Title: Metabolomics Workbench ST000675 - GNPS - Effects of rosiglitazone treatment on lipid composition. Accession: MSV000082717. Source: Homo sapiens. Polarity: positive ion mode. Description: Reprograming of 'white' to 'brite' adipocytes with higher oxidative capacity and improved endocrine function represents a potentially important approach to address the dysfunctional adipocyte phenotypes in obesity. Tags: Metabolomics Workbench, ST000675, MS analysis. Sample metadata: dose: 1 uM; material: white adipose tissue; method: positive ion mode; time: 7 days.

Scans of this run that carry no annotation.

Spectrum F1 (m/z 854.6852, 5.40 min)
391.2850;1.000
429.3667;0.572
149.0204;0.506
575.5051;0.414
767.4272;0.383
589.4914;0.335
184.0772;0.187
295.2288;0.119
577.5027;0.083

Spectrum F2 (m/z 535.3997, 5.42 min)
535.3978;1.000
207.1370;0.596
253.1388;0.173
235.1326;0.117
88.1147;0.100
385.1769;0.047
181.0844;0.040
139.0784;0.035
95.0874;0.029
165.1308;0.023
369.0209;0.023
151.1187;0.022
251.0427;0.019
217.1217;0.018
87.0668;0.017
193.1209;0.008
113.0659;0.006

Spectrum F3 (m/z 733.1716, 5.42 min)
733.1796;1.000
309.2850;0.683
727.5063;0.233
184.0706;0.214
185.0746;0.114
133.0892;0.061

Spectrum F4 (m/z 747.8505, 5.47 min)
747.8525;1.000
309.2813;0.658
184.0723;0.622
729.5632;0.409
575.5143;0.313
730.5292;0.182
310.2768;0.118
465.3371;0.063
632.5710;0.042
133.0826;0.039
177.1112;0.022

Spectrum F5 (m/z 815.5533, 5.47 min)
815.5632;1.000
219.1736;0.136
233.1906;0.090
798.5488;0.085
433.3852;0.060
626.5331;0.008
524.2847;0.007

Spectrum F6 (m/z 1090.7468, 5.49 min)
1090.7444;1.000
1082.2394;0.102
309.2768;0.102
353.2892;0.021
1087.2048;0.014
1082.7233;0.013
806.5184;0.012
771.5375;0.011
644.2955;0.010
469.3532;0.009
768.3242;0.008
459.2792;0.006
419.2318;0.006

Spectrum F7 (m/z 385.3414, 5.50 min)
385.3380;1.000
59.0640;0.060
367.3244;0.060
95.0830;0.045
173.1262;0.041
213.1642;0.034
201.1557;0.033
367.3439;0.030
121.0641;0.017
110.1055;0.016
179.1279;0.016
71.0945;0.007
57.0717;0.006

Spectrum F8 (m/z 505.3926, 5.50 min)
445.3868;1.000
59.0630;0.338

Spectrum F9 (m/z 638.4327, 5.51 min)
621.3088;1.000
509.1872;0.251
565.2459;0.166
638.4308;0.144
453.1254;0.083
335.1753;0.044
223.0538;0.036
279.1104;0.036
88.1141;0.033
271.2068;0.032
215.1401;0.020
297.1234;0.010

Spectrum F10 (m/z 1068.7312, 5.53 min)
1068.7278;1.000
309.2819;0.166
1060.2178;0.108
1060.1658;0.032
309.1841;0.017
1051.7544;0.016

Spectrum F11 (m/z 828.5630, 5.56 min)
828.5613;1.000
610.3292;0.522
645.4875;0.105
184.0732;0.075
769.4778;0.058

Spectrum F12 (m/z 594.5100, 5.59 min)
469.3659;1.000
489.3914;0.237
88.1134;0.199
429.3767;0.171
487.0547;0.114
594.5129;0.113
475.0211;0.022
451.3634;0.022

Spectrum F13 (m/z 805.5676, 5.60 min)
805.5635;1.000
220.1781;0.236
219.1749;0.168
221.1810;0.160
788.5439;0.065
222.1860;0.048
788.5051;0.025
184.0737;0.024
223.1885;0.016
787.5780;0.012
732.4989;0.009
718.4421;0.008
414.2748;0.006

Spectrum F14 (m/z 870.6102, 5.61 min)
870.6050;1.000
862.0845;0.193
309.2781;0.188
307.2664;0.061
184.0690;0.030
590.2195;0.027
551.2969;0.026
133.0803;0.019
725.5605;0.015

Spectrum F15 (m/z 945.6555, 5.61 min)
945.6576;1.000
309.2809;0.113
937.1472;0.110
283.2658;0.099
885.4664;0.033
177.1189;0.009
133.0846;0.008
441.3608;0.008
415.2593;0.008
307.2645;0.007
883.5013;0.006

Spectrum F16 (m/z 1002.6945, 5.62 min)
1002.6934;1.000
309.2793;0.168
994.1786;0.099
353.3009;0.012
999.4952;0.010
994.6731;0.008
652.5034;0.007
177.1136;0.007
441.3634;0.006
463.2610;0.005
89.0656;0.005

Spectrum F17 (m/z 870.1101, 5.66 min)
870.1060;1.000
309.2809;0.317
864.2507;0.111
307.2625;0.085
308.2705;0.066
310.2878;0.057
725.5732;0.043
725.5508;0.029
666.4609;0.028
485.3583;0.024
861.1064;0.016
331.1717;0.010

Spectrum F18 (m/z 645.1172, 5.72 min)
309.2775;1.000
639.4492;0.296
310.2873;0.099
327.1924;0.068
177.1125;0.062
291.2681;0.048
133.0834;0.043
89.0644;0.035
309.3027;0.033
239.1445;0.014

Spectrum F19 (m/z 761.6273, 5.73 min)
703.5768;1.000
576.5063;0.949
575.5146;0.227
184.0729;0.186
761.6191;0.180
620.5269;0.061
718.4413;0.028
576.4453;0.025

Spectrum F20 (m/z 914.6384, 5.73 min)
914.6389;1.000
309.2790;0.262
906.1299;0.100
353.3063;0.026
911.7282;0.024
489.3911;0.022
469.3596;0.021
133.0857;0.021
265.2605;0.016
507.2780;0.015
371.2310;0.014
327.1872;0.010
177.1107;0.009
463.2625;0.008
897.6150;0.008
87.0477;0.006
135.1176;0.006
529.3356;0.006
489.4109;0.006
119.0910;0.006
419.2276;0.005

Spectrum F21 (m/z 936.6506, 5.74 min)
936.6537;1.000
309.2773;0.267
928.1423;0.115
353.3001;0.020
375.2054;0.009
928.6284;0.009
919.6011;0.009
283.2625;0.008
335.2927;0.007
133.0840;0.007
876.4850;0.007
507.2669;0.006
608.4861;0.006
89.0604;0.005
310.2848;0.005

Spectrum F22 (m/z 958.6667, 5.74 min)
958.6633;1.000
309.2772;0.251
950.1462;0.111
459.2792;0.015
950.6516;0.015
133.0864;0.014
564.4491;0.014
419.2395;0.011
177.1117;0.011
353.3014;0.009
463.2628;0.009
591.4122;0.007
955.6102;0.006
923.7039;0.006
155.0603;0.005

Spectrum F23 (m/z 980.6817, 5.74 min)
980.6801;1.000
309.2769;0.139
972.1638;0.107
595.4366;0.050
518.4467;0.031
920.4659;0.021
375.2079;0.013
283.2724;0.012
972.1252;0.011

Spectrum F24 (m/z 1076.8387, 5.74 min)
1076.8344;1.000
725.5569;0.380
666.4728;0.232
570.3972;0.143
309.2761;0.079

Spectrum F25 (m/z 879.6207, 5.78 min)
879.6190;1.000
283.2622;0.163
309.2809;0.136
871.1116;0.121
871.5950;0.019
725.5631;0.013
467.3481;0.012
463.2672;0.012
417.3285;0.011
133.0867;0.011
606.5535;0.010
579.5296;0.010
485.3645;0.009
862.5922;0.009
547.3162;0.009
331.1714;0.009
177.1141;0.008
639.4449;0.008
595.4141;0.008
565.4260;0.008
446.3758;0.007
419.2307;0.007

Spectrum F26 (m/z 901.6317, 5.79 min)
901.6343;1.000
283.2645;0.129
309.2745;0.128
893.1102;0.115
602.5156;0.055
841.5111;0.028
879.4357;0.019
321.2042;0.017
687.5087;0.017
177.1135;0.016
857.4399;0.009
725.5631;0.009
133.0947;0.007

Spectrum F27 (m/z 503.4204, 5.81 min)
445.3684;1.000
503.4279;0.600
485.4104;0.396
416.3968;0.125
289.2799;0.106
457.4136;0.094
139.0722;0.088
307.3076;0.076
468.3705;0.060
107.0787;0.045
457.4324;0.037
486.4171;0.034
307.2940;0.033
427.3546;0.032
165.0514;0.031
221.1168;0.023
416.3752;0.021
123.0849;0.019
85.1010;0.014
81.0736;0.014
124.0498;0.012
443.2672;0.011

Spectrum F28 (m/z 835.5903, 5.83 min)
835.5924;1.000
605.5466;0.215
650.5132;0.171
309.2799;0.127
283.2623;0.127
827.0802;0.071
649.5142;0.047
184.0745;0.043
715.4503;0.042
650.5434;0.035
818.5490;0.023
715.4907;0.021
601.5294;0.020
207.9954;0.019
814.8143;0.019
818.5812;0.018
818.5062;0.018
689.4830;0.017
690.4985;0.016
577.5236;0.016
603.5298;0.016
375.2032;0.015

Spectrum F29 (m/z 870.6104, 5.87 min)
870.6158;1.000
309.2787;0.233
862.0985;0.113
604.5453;0.040
853.4550;0.015
754.5142;0.014
628.5324;0.013
862.1362;0.013
133.0922;0.012
507.2696;0.012
811.4921;0.011
375.1928;0.010
575.5316;0.009
177.1103;0.009
441.3531;0.008
419.2324;0.008
309.3072;0.008
810.4692;0.007
353.3006;0.007
723.4688;0.007
221.1361;0.006
627.5305;0.005

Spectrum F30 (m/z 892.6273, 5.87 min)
892.6293;1.000
309.2807;0.282
884.1249;0.103
884.0906;0.028
615.5392;0.018
875.6066;0.015
476.3165;0.013
875.6233;0.012
133.0873;0.012
239.1459;0.010
627.5191;0.008
627.5509;0.008
300.2049;0.007
889.8259;0.006

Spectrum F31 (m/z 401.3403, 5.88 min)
401.3428;1.000
137.0602;0.615
177.0951;0.400
191.1123;0.356
341.0854;0.356
163.0738;0.268
177.0855;0.176
151.0730;0.142
163.0835;0.111
109.0677;0.111
205.1255;0.055
136.9277;0.045
121.0639;0.042

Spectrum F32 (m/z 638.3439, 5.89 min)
621.3089;1.000
509.1876;0.322
565.2508;0.229
638.3345;0.116
453.1264;0.100
335.1803;0.055
271.2104;0.052
223.0544;0.042
279.1161;0.036
241.1961;0.031
450.1294;0.025
433.1593;0.022
397.0533;0.011

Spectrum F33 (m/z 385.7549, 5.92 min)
293.1819;1.000
295.1974;0.293
367.3471;0.163
385.7503;0.084
217.1588;0.063
173.1262;0.056

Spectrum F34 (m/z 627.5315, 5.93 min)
627.5350;1.000
592.5016;0.127
341.3051;0.118
339.2896;0.023
340.2925;0.022
203.1777;0.016
327.2562;0.014
610.5152;0.013
328.2631;0.011
395.3122;0.011
314.2791;0.010
269.2275;0.008
625.5244;0.008
147.1170;0.006
95.0879;0.006
312.2647;0.006
91.0542;0.005

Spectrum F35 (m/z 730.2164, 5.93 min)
184.0728;1.000
727.5744;0.281
476.3172;0.112
668.4973;0.101
705.6191;0.079
705.5871;0.078
706.6184;0.052
546.5055;0.046
86.1002;0.044
668.4714;0.041
146.9839;0.036
727.6152;0.032
670.4990;0.031
589.5186;0.029
544.5053;0.028
522.5380;0.027
185.0775;0.021
125.0052;0.017

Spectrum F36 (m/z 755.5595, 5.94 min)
696.4651;1.000
572.4750;0.682
550.4926;0.251
571.4728;0.134
695.4677;0.131
146.9823;0.118
549.4861;0.042

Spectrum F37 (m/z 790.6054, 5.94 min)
732.5567;1.000
605.5435;0.633
184.0743;0.224
604.5380;0.110
603.5355;0.084
649.5206;0.083
369.3530;0.070
404.3866;0.038

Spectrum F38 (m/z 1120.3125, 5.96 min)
754.5430;1.000
1120.3051;0.791
780.5399;0.110
727.5562;0.106
754.5013;0.054

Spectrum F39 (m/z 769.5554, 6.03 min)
769.5551;1.000
758.5616;0.496
283.2666;0.188
184.0724;0.156
761.0395;0.143
309.2794;0.129
721.4827;0.076
597.4863;0.072
759.5746;0.064
133.0833;0.033
526.3211;0.029
752.5348;0.028
239.2386;0.028
580.5454;0.025
575.4946;0.018
265.2504;0.017
243.1204;0.016
732.5477;0.014
88.1159;0.012
121.1045;0.011
89.0599;0.007

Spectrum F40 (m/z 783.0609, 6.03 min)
184.0738;1.000
125.0000;0.037
783.0646;0.030
86.0979;0.016
309.2809;0.015
780.0662;0.014

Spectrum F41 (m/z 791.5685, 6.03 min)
791.5666;1.000
606.5432;0.243
782.5676;0.225
604.5399;0.115
184.0725;0.111
605.5403;0.093
783.5812;0.089
650.5236;0.044
733.5340;0.037
283.2634;0.036
733.5829;0.035
783.5414;0.029
783.0712;0.024
185.0790;0.023
606.5752;0.021
309.2809;0.018
782.6368;0.014
732.5611;0.014
309.2719;0.006
124.9961;0.006

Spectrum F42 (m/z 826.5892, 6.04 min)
826.5860;1.000
309.2801;0.377
818.0770;0.203
627.5292;0.114
739.4623;0.048
782.5764;0.021
457.2071;0.013
641.5746;0.012
809.5747;0.012
133.0869;0.012
551.3834;0.012
335.2824;0.010
353.3114;0.009
641.5393;0.009
507.3664;0.009
809.5538;0.009
375.2037;0.008
265.2548;0.008
331.1872;0.008
818.5782;0.007
243.1232;0.007
247.2401;0.006

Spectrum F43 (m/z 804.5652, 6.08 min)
804.5547;1.000
621.4857;0.119
745.4775;0.106
309.2789;0.089
796.0637;0.042
599.5062;0.012

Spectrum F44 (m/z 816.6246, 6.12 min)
758.5698;1.000
816.6203;0.195
184.0732;0.137
627.5374;0.017
631.5583;0.017

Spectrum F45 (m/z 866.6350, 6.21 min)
808.5852;1.000
866.6407;0.414
184.0727;0.106
806.5690;0.044
789.5983;0.025
781.5699;0.014
831.6304;0.014

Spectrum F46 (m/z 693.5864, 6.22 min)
588.4725;1.000
578.5212;0.771
59.0635;0.593
184.0747;0.435
552.4908;0.430
430.3893;0.285
596.2581;0.112
429.3768;0.095

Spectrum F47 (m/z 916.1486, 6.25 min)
916.1525;1.000
311.2950;0.353
309.2795;0.288
907.6386;0.133
907.1343;0.109
469.3568;0.104
312.3025;0.041
283.1753;0.039
786.5690;0.039
371.2313;0.034
337.3119;0.026
469.3726;0.023
784.5587;0.021
784.5832;0.020
547.4333;0.016
507.2764;0.016
401.2209;0.014
175.0996;0.014
95.0851;0.014
312.2797;0.012
310.2802;0.012
87.0509;0.010

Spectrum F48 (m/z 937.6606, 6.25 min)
937.6708;1.000
311.2941;0.091
762.5908;0.031
590.4797;0.027
929.1630;0.023
277.2148;0.019
574.4915;0.018
628.4677;0.009

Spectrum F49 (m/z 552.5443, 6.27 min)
313.2803;1.000
489.4065;0.470
517.4261;0.295
489.3855;0.287
429.3793;0.245
499.4617;0.211
552.5525;0.167
517.4695;0.161
285.2409;0.120
270.2356;0.116
535.4924;0.109
489.4471;0.104
205.1598;0.085
261.2228;0.076
107.0863;0.049
339.2967;0.043
338.2290;0.043
283.2231;0.040

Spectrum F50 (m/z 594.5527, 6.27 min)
594.5596;1.000
59.0644;0.113
545.4211;0.106
577.4658;0.055
559.5065;0.054
173.1349;0.045
59.0782;0.035

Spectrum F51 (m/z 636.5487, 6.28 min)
636.5490;1.000
100.1124;0.301
618.5242;0.185
576.3987;0.082
618.5912;0.073
320.1997;0.068
576.4228;0.063
619.5464;0.058
309.2759;0.057
83.0879;0.045
429.3902;0.024
319.2042;0.021
293.1747;0.020
88.1169;0.017
601.5119;0.014

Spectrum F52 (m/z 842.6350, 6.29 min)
784.5821;1.000
842.6401;0.197
184.0720;0.125
784.6536;0.013

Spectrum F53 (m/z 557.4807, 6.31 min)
522.4496;1.000
522.4297;0.259
512.5079;0.257
285.2268;0.255
340.2929;0.209
339.2756;0.209
312.2684;0.200
260.2187;0.183
259.2185;0.183
258.2117;0.091
512.4856;0.086
338.2755;0.070

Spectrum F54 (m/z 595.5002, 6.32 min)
595.5023;1.000
59.0631;0.388
578.4462;0.022

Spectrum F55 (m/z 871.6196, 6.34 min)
871.6221;1.000
309.2765;0.281
311.2950;0.248
730.4985;0.199
784.5786;0.194
863.1119;0.162
784.6025;0.154
813.6217;0.140
811.4742;0.070
409.3776;0.068
742.4911;0.067
789.5814;0.052
789.5933;0.052
485.1988;0.040
133.0835;0.028
459.2826;0.026
184.0775;0.020
221.1308;0.018
375.1971;0.012

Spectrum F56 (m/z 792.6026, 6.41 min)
184.0731;1.000
734.5693;0.876
607.5566;0.596
651.5359;0.148
606.5543;0.106
605.5519;0.091
526.3272;0.031
125.0005;0.024

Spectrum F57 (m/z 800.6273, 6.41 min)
742.5732;1.000
184.0737;0.129
768.5949;0.014

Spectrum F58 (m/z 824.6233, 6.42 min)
824.6262;1.000
766.5702;0.362
789.6179;0.097
509.3859;0.087
184.0732;0.087
771.6086;0.084
807.6453;0.072
551.5141;0.066
507.3668;0.057
619.5319;0.048
523.3531;0.048
601.5097;0.042
747.5609;0.041
511.3980;0.036
227.1267;0.035
822.0146;0.025
807.6238;0.024
491.3716;0.024
525.3774;0.022
619.4967;0.021
505.3549;0.019
551.5008;0.018

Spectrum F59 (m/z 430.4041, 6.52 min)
165.0914;1.000
164.0836;0.425
205.1225;0.174
136.0882;0.072
166.0952;0.070
137.0959;0.059
121.0655;0.052
177.0917;0.029
191.1089;0.025
149.0955;0.024
163.1125;0.024

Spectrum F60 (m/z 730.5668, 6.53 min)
730.5621;1.000
589.5153;0.389
184.0737;0.171
687.4814;0.012
490.3144;0.007
296.2923;0.006

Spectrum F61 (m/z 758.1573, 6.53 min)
184.0732;1.000
124.9995;0.025
739.6233;0.018
86.0987;0.017
739.5824;0.016

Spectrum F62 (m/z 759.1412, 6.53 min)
184.0731;1.000
185.0767;0.157
125.0007;0.048
86.0964;0.027
740.6177;0.015

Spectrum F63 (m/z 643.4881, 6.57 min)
643.4938;1.000
309.2795;0.728
310.2809;0.044
133.0871;0.017
353.3046;0.017
311.2813;0.015
291.2705;0.013
308.2953;0.010
398.3038;0.010
355.2775;0.010
441.3676;0.009
123.1227;0.008
89.0626;0.008
626.3369;0.007
626.4169;0.007
607.5181;0.007
95.0878;0.007
